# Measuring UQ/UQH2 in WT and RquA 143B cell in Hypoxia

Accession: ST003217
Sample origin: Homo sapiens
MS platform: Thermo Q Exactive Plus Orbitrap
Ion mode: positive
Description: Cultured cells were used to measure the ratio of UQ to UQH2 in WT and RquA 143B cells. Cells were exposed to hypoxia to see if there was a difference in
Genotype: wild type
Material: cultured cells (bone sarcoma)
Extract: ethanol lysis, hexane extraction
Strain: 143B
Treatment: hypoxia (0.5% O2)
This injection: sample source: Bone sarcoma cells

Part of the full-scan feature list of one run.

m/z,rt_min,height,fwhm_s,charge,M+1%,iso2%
672.625,5.06,4.0e5,6,-,-,-
684.627,5.06,2.3e5,4,1,54,-
610.592,5.07,3.3e5,107,-,-,-
673.631,5.07,1.8e5,6,-,-,-
644.630,5.07,3.7e5,4,1,46,-
624.629,5.08,2.8e6,3,1,44,13
646.611,5.08,4.6e5,3,1,44,-
836.601,5.09,2.5e5,5,1,55,-
812.597,5.09,1.9e5,7,-,-,-
618.619,5.10,1.4e6,3,1,47,14
636.629,5.10,1.3e6,3,1,47,-
658.609,5.10,7.9e5,3,1,47,12
615.622,5.10,5.2e5,2,1,40,-
600.609,5.15,2.5e5,29,-,-,-
628.620,5.15,2.3e5,53,-,-,-
615.586,5.17,8.0e5,7,1,47,-
638.650,5.18,3.6e5,8,1,46,-
676.660,5.18,8.3e5,4,1,51,13
658.650,5.18,7.1e5,4,1,51,19
698.642,5.18,2.8e5,4,1,49,-
684.203,5.20,3.0e6,3,1,65,52
635.650,5.21,3.4e5,7,-,-,-
672.626,5.23,2.0e6,5,1,47,-
650.644,5.24,7.1e6,6,1,47,-
632.634,5.24,7.0e6,6,1,46,16
615.622,5.25,5.8e5,4,-,-,-
608.641,5.27,3.3e5,3,1,42,-
616.629,5.28,2.4e5,6,1,28,-
678.675,5.32,3.1e5,5,-,-,-
703.566,5.33,1.6e5,4,1,52,-
674.643,5.39,2.6e5,6,1,44,-
652.660,5.41,3.4e6,6,1,47,11
664.660,5.41,3.3e5,6,1,47,-
646.651,5.41,2.9e5,6,1,52,31
615.630,5.46,7.5e5,69,1,38,-
636.666,5.59,8.7e5,5,1,44,-
660.665,5.61,7.4e5,7,1,49,17
678.676,5.62,9.1e5,7,1,50,-
700.659,5.62,2.2e5,6,1,50,15
870.586,5.71,2.0e5,4,1,58,26
